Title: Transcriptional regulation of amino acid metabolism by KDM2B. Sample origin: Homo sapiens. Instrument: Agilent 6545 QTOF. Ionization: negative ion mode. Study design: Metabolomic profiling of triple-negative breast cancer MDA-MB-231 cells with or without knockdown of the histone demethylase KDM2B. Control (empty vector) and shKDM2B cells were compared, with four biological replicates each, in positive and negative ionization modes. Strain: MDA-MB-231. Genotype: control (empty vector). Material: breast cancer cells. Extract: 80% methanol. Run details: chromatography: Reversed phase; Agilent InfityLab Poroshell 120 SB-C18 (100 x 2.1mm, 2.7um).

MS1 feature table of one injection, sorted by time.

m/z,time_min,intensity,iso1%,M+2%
615.0287,12.96,4.0e4,-,-
197.0025,12.96,3.8e4,-,-
466.0210,12.96,3.8e4,-,-
193.0993,12.97,2.1e5,-,-
120.0442,12.97,4.7e4,-,-
569.0456,12.97,4.6e4,-,-
463.0226,12.98,9.3e4,-,-
493.0490,12.98,7.3e4,23,-
555.0289,12.98,5.4e4,-,-
180.8987,12.98,5.3e4,-,-
283.1915,12.98,4.2e4,-,-
302.9872,13.00,8.7e4,-,-
315.0075,13.00,7.9e4,-,-
309.1713,13.01,6.9e4,-,-
402.0448,13.01,4.8e4,-,-
573.0580,13.01,4.5e4,-,-
517.0313,13.02,7.6e4,-,-
252.9898,13.02,6.6e4,-,-
377.0038,13.03,9.4e4,-,-
287.1864,13.03,4.0e4,-,-
301.1662,13.05,1.3e5,18,-
250.9944,13.05,1.1e5,-,-
299.1870,13.05,9.9e4,-,-
187.0425,13.05,5.0e4,-,-
357.1749,13.05,4.9e4,-,-
259.1917,13.05,4.4e4,-,-
461.0442,13.06,9.6e4,-,-
273.1710,13.07,2.1e5,11,-
493.0131,13.07,7.7e4,-,-
304.2133,13.07,6.8e4,-,-
161.0445,13.07,5.4e4,-,-
605.0261,13.07,3.9e4,-,-
338.9886,13.08,1.4e5,10,-
293.0454,13.08,4.3e4,-,-
272.1866,13.08,4.0e4,-,-
318.1455,13.09,1.8e5,-,-
317.0028,13.09,9.5e4,-,-
180.8987,13.09,6.2e4,-,-
223.1338,13.11,9.2e4,21,-
463.0034,13.11,8.9e4,-,-
411.0078,13.11,1.1e5,-,-
344.9973,13.11,1.1e5,-,-
363.0074,13.11,1.0e5,-,-
331.0464,13.11,9.3e4,-,-
322.9932,13.12,1.5e5,-,-
524.2444,13.12,5.8e4,27,-
417.0173,13.13,1.5e5,-,-
313.1483,13.13,6.6e4,-,-
485.0255,13.15,9.7e4,-,-
245.0017,13.15,8.5e4,-,-
463.0226,13.16,1.2e5,-,-
445.0121,13.16,1.1e5,20,-
224.9946,13.16,5.9e4,-,-
487.0201,13.17,3.2e5,-,-
469.0290,13.17,2.6e5,20,-
465.0180,13.17,2.0e5,-,-
457.0307,13.17,9.2e4,-,-
507.0284,13.17,8.3e4,-,-
451.0388,13.18,2.1e5,-,-
374.9901,13.18,1.7e5,-,-
513.0182,13.18,1.2e5,-,-
406.9960,13.18,1.2e5,-,-
399.0258,13.18,1.1e5,-,-
427.0205,13.18,1.1e5,-,-
367.0010,13.18,9.3e4,-,-
609.0391,13.18,6.6e4,-,-
464.2768,13.18,5.3e4,-,-
573.0189,13.18,5.2e4,-,-
242.9432,13.18,3.7e4,-,-
679.0408,13.18,3.6e4,-,-
437.2398,13.19,2.6e5,22,-
160.8410,13.19,2.1e5,-,-
511.0400,13.19,1.4e5,-,-
479.0332,13.19,1.3e5,-,-
475.0209,13.19,1.2e5,19,88
443.0149,13.19,1.1e5,-,-
481.0306,13.19,1.1e5,-,-
565.0130,13.19,1.0e5,-,-
472.2242,13.19,1.0e5,-,-
563.0168,13.19,8.2e4,25,-
164.8350,13.19,7.1e4,-,-
541.0311,13.19,7.0e4,-,-
160.9755,13.19,6.4e4,-,-
1170.7559,13.19,5.9e4,63,-
647.0373,13.19,4.2e4,-,-
1160.7264,13.19,3.5e4,72,45
366.1673,13.19,3.5e4,-,-
455.0149,13.21,2.9e5,16,-
162.8379,13.21,2.2e5,-,-
440.9986,13.21,2.2e5,-,-
483.0081,13.21,1.8e5,-,-
370.9947,13.21,1.6e5,-,-
421.0118,13.21,1.3e5,15,-
471.0080,13.21,1.2e5,-,-
495.0094,13.21,1.1e5,-,-
288.0348,13.21,1.0e5,-,-
577.0313,13.21,9.6e4,23,-
509.0242,13.21,9.4e4,-,-
425.0240,13.21,9.1e4,-,-
501.1885,13.21,8.1e4,22,-
591.0468,13.21,6.8e4,-,-
521.0068,13.21,6.7e4,-,-
488.2379,13.21,6.1e4,-,-
581.0052,13.21,5.1e4,-,-
310.9942,13.21,5.0e4,-,-
587.0168,13.21,4.6e4,-,-
320.1613,13.21,3.5e4,-,-
431.2284,13.22,3.2e5,22,-
473.0044,13.22,2.4e5,15,-
435.0075,13.22,1.6e5,-,-
495.0284,13.22,1.2e5,-,-
255.1604,13.22,1.1e5,16,-
531.0103,13.22,8.8e4,-,-
349.0559,13.22,7.6e4,-,-
488.0233,13.22,4.9e4,-,-
359.2555,13.22,3.5e4,-,-
337.0094,13.23,1.4e5,-,-
376.9850,13.23,1.2e5,-,-
332.0421,13.23,1.2e5,-,-
431.0325,13.23,1.1e5,-,-
439.0022,13.23,1.1e5,-,-
326.9889,13.23,7.6e4,-,-
265.0325,13.24,1.3e5,-,-
525.0199,13.24,6.9e4,-,-
285.1705,13.27,1.1e5,-,-
271.1915,13.27,9.0e4,16,-
187.0425,13.27,5.0e4,-,-
283.1012,13.28,2.1e5,17,-
322.9935,13.28,1.2e5,-,-
325.0091,13.28,8.8e4,-,-
298.9939,13.28,7.2e4,-,-
268.9854,13.29,7.2e4,-,-
415.2348,13.29,4.0e4,-,-
393.0632,13.30,1.9e5,25,-
497.0245,13.30,1.7e5,-,-
264.9904,13.30,1.6e5,-,-
303.0565,13.30,9.2e4,-,-
349.0103,13.30,7.4e4,-,-
327.0065,13.30,6.6e4,-,-
293.0457,13.30,4.6e4,-,-
239.0595,13.32,7.4e4,-,-
495.0091,13.33,8.7e4,-,-
525.0561,13.34,6.8e4,-,-
541.0508,13.34,6.4e4,-,-
244.9850,13.34,6.0e4,-,-
515.0156,13.35,1.5e5,-,-
323.0139,13.35,1.2e5,-,-
331.0001,13.35,9.0e4,-,-
559.0405,13.35,8.2e4,-,-
416.0604,13.35,4.2e4,-,-
348.0874,13.36,2.5e5,-,-
301.1661,13.36,1.5e5,16,-
481.0306,13.36,1.1e5,-,-
429.0173,13.36,1.0e5,-,-
575.0159,13.36,6.6e4,-,-
311.0127,13.36,4.7e4,-,-
287.1864,13.36,4.6e4,-,-
394.0935,13.36,4.6e4,-,-
187.1329,13.37,2.5e5,-,-
415.0022,13.37,1.2e5,-,-
285.2071,13.37,1.1e5,18,-
245.0018,13.37,6.1e4,-,-
377.0039,13.38,9.7e4,-,-
96.9683,13.39,3.1e5,-,-
243.1603,13.39,2.3e5,11,-
394.9949,13.39,8.0e4,-,-
329.2338,13.41,2.3e5,20,-
266.1151,13.41,2.3e5,14,-
160.9756,13.41,5.3e4,-,-
269.1394,13.41,3.5e4,-,-
164.9264,13.41,6.1e4,-,-
425.0236,13.42,7.9e4,-,-
227.1283,13.42,5.2e4,-,-
498.2909,13.44,4.4e4,34,-
603.0484,13.44,3.9e4,-,-
502.0395,13.44,3.6e4,-,-
374.9897,13.45,1.3e5,-,-
283.1916,13.45,6.4e4,-,-
180.8987,13.45,5.1e4,-,-
310.9942,13.45,3.8e4,-,-
322.9932,13.46,1.5e5,-,-
495.0284,13.46,1.1e5,-,-
351.0082,13.46,8.7e4,-,-
299.0138,13.46,4.8e4,-,-
201.1127,13.46,4.7e4,-,-
615.0484,13.46,4.0e4,-,-
302.9872,13.48,6.8e4,-,-
269.0023,13.48,3.7e4,-,-
575.0156,13.49,5.8e4,-,-
287.1506,13.49,4.0e4,-,-
239.1283,13.51,3.6e5,14,-
325.1486,13.51,1.4e5,21,-
399.0071,13.51,1.1e5,-,-
396.9924,13.51,9.7e4,-,-
431.0156,13.51,9.7e4,-,-
213.1493,13.51,8.5e4,-,-
525.0184,13.51,6.8e4,-,-
195.1381,13.51,4.2e4,-,-
413.0048,13.53,1.0e5,-,-
375.0067,13.53,1.0e5,-,-
